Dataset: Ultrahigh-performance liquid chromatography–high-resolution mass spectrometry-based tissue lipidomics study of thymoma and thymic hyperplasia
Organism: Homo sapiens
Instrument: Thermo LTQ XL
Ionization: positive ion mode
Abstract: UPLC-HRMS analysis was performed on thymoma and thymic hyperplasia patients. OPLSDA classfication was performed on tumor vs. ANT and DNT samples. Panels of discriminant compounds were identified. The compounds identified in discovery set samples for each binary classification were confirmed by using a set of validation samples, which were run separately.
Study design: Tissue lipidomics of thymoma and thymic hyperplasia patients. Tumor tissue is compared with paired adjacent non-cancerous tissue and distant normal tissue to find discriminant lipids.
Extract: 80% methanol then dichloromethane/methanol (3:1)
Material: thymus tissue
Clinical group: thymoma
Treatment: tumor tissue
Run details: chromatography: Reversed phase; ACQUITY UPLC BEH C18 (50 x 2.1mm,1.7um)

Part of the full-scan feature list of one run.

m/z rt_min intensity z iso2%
810.642 9.09 7.1e4 - -
818.603 9.09 2.3e4 - -
192.392 9.09 1.9e4 - -
192.141 9.11 3.9e4 - -
758.606 9.11 3.6e4 - -
170.680 9.11 2.9e4 - -
172.797 9.11 2.2e4 - -
315.500 9.11 1.9e4 - -
852.505 9.11 1.8e4 - -
241.556 9.11 1.8e4 - -
114.066 9.11 1.8e4 - -
792.587 9.11 1.7e4 - -
194.377 9.11 1.6e4 - -
627.506 9.12 6.1e4 - -
627.496 9.12 4.3e4 1 -
283.839 9.12 1.5e4 - -
794.585 9.13 5.1e4 - -
790.533 9.13 3.8e4 1 -
627.516 9.13 3.3e4 - -
768.682 9.13 2.8e4 - -
760.693 9.13 1.6e4 - -
200.036 9.15 4.9e4 - -
734.623 9.15 4.1e4 - -
780.635 9.15 3.4e4 - -
767.578 9.15 2.5e4 - -
610.183 9.15 2.5e4 - -
769.503 9.15 2.4e4 - -
768.436 9.15 2.2e4 - -
773.588 9.15 2.0e4 - -
882.605 9.16 1.6e5 1 14
788.542 9.16 9.8e4 - -
768.527 9.18 1.3e5 1 -
810.646 9.18 6.5e4 - -
797.640 9.18 3.9e4 - -
778.575 9.18 1.9e4 - -
832.582 9.18 1.8e4 1 -
716.522 9.18 1.7e4 - -
786.972 9.18 1.5e4 - -
733.623 9.19 8.6e4 - -
810.569 9.19 5.3e4 1 -
761.561 9.19 5.1e4 - -
762.615 9.19 2.3e4 - -
789.545 9.21 5.4e4 - -
734.604 9.21 2.2e4 - -
628.520 9.21 2.0e4 - -
174.160 9.21 1.7e4 - -
782.606 9.22 2.8e4 - -
786.798 9.22 2.6e4 - -
735.627 9.22 1.7e4 - -
338.341 9.24 3.4e4 - -
603.502 9.24 2.6e4 - -
787.842 9.24 1.6e4 - -
786.534 9.25 1.3e5 1 -
200.030 9.25 4.5e4 - -
786.468 9.25 3.9e4 1 -
810.648 9.25 3.2e4 - -
872.650 9.25 3.1e4 1 -
787.701 9.25 2.9e4 - -
786.356 9.25 2.9e4 2 -
888.646 9.25 2.6e4 - -
786.373 9.25 2.3e4 - -
754.620 9.25 1.5e4 - -
786.554 9.27 1.0e5 1 -
786.455 9.27 4.0e4 3 -
786.761 9.27 3.8e4 1 -
825.558 9.27 3.2e4 - -
787.729 9.27 3.1e4 - -
733.559 9.27 2.3e4 - -
797.590 9.27 2.2e4 2 -
740.559 9.27 2.0e4 - -
786.837 9.28 2.1e4 - -
786.295 9.28 1.8e4 - -
787.457 9.28 1.8e4 - -
786.317 9.28 1.8e4 - -
786.900 9.28 1.7e4 - -
788.682 9.28 1.6e4 - -
718.621 9.30 2.3e4 - -
786.307 9.30 2.0e4 - -
761.551 9.30 2.0e4 - -
791.581 9.31 5.2e4 - -
760.627 9.31 3.2e4 - -
786.424 9.31 3.2e4 1 -
786.270 9.31 1.7e4 - -
198.161 9.32 8.6e4 - -
200.034 9.32 4.2e4 - -
788.578 9.32 3.5e4 - -
790.538 9.32 2.9e4 - -
786.284 9.32 2.7e4 2 -
820.582 9.32 2.5e4 - -
541.537 9.32 2.4e4 - -
786.872 9.32 2.0e4 - -
577.485 9.32 1.7e4 - -
605.501 9.32 1.6e4 - -
778.565 9.34 9.9e4 1 -
786.693 9.34 8.2e4 - -
786.722 9.34 6.6e4 - -
786.472 9.34 5.8e4 - -
794.624 9.34 5.6e4 - -
786.503 9.34 4.8e4 1 -
786.741 9.34 4.5e4 1 -
908.620 9.34 4.3e4 1 -
786.455 9.34 3.4e4 3 -
552.535 9.34 2.5e4 - -
932.621 9.34 2.0e4 - -
685.221 9.34 1.8e4 - -
786.513 9.35 5.8e4 1 -
788.633 9.35 3.2e4 - -
735.591 9.35 2.9e4 - -
802.573 9.37 2.6e4 - -
835.666 9.37 2.6e4 - -
870.551 9.37 1.7e4 - -
821.587 9.37 1.6e4 - -
540.534 9.38 4.8e4 - -
810.654 9.38 2.9e4 - -
786.383 9.38 2.3e4 - -
813.706 9.38 2.1e4 - -
689.197 9.38 1.7e4 - -
200.027 9.38 1.7e4 - -
812.571 9.40 1.1e5 - -
795.627 9.40 4.0e4 - -
715.546 9.40 2.4e4 - -
812.480 9.41 2.4e4 - -
606.509 9.41 1.7e4 - -
760.553 9.43 4.4e4 - -
812.507 9.43 3.4e4 - -
812.460 9.43 2.3e4 - -
812.438 9.43 2.1e4 3 -
841.639 9.43 1.8e4 - -
603.496 9.43 1.6e4 - -
812.689 9.44 8.2e4 1 -
812.544 9.44 7.8e4 1 -
714.543 9.44 5.1e4 - -
812.524 9.44 4.4e4 1 -
812.721 9.44 3.9e4 1 -
812.419 9.44 1.9e4 - -
836.669 9.44 1.6e4 - -
812.361 9.44 1.6e4 3 -
812.777 9.44 1.6e4 - -
200.038 9.46 3.6e4 - -
605.530 9.46 1.9e4 - -
796.606 9.47 6.7e4 - -
760.611 9.47 5.9e4 - -
813.575 9.47 5.0e4 1 -
203.157 9.47 4.3e4 - -
790.529 9.47 3.0e4 - -
429.440 9.47 3.0e4 - -
790.590 9.47 2.9e4 - -
203.407 9.47 2.2e4 - -
786.343 9.47 1.7e4 - -
745.618 9.49 7.6e4 - -
198.160 9.49 6.5e4 - -
768.590 9.49 6.2e4 - -
813.537 9.49 3.1e4 - -
605.518 9.49 2.8e4 - -
816.591 9.49 2.7e4 - -
813.713 9.49 2.2e4 - -
241.562 9.49 1.7e4 - -
618.394 9.49 1.7e4 - -
744.532 9.50 1.1e5 1 -
744.522 9.50 7.4e4 1 -
744.612 9.50 5.6e4 - -
744.501 9.50 2.9e4 - -
786.760 9.50 1.7e4 - -
744.623 9.51 5.8e4 - -
812.700 9.51 5.0e4 - -
744.656 9.51 2.5e4 - -
813.736 9.51 1.9e4 - -
812.427 9.51 1.9e4 - -
767.541 9.51 1.7e4 - -
198.242 9.51 1.5e4 - -
744.643 9.53 2.1e4 - -
114.066 9.53 2.0e4 - -
603.503 9.54 4.4e4 - -
772.573 9.54 2.5e4 - -
812.397 9.54 2.3e4 3 -
604.523 9.54 2.3e4 - -
200.028 9.54 1.9e4 - -
840.636 9.56 1.2e5 - -
603.514 9.56 3.4e4 - -
796.572 9.56 2.6e4 - -
603.528 9.56 2.4e4 - -
186.141 9.56 1.6e4 - -
786.444 9.56 1.6e4 - -
627.509 9.57 2.3e4 - -
787.630 9.59 7.1e4 - -
772.609 9.59 3.0e4 - -
198.161 9.60 6.5e4 - -
787.548 9.60 2.8e4 - -
800.123 9.60 2.6e4 - -
605.507 9.60 2.3e4 - -
760.534 9.60 2.3e4 - -
810.650 9.60 2.0e4 - -
606.507 9.60 1.9e4 - -
839.561 9.60 1.8e4 - -
966.237 9.62 2.5e4 - -
787.675 9.62 2.5e4 - -
760.658 9.62 1.9e4 - -
768.492 9.62 1.7e4 - -
797.649 9.63 7.0e4 1 -
786.531 9.63 5.1e4 - -
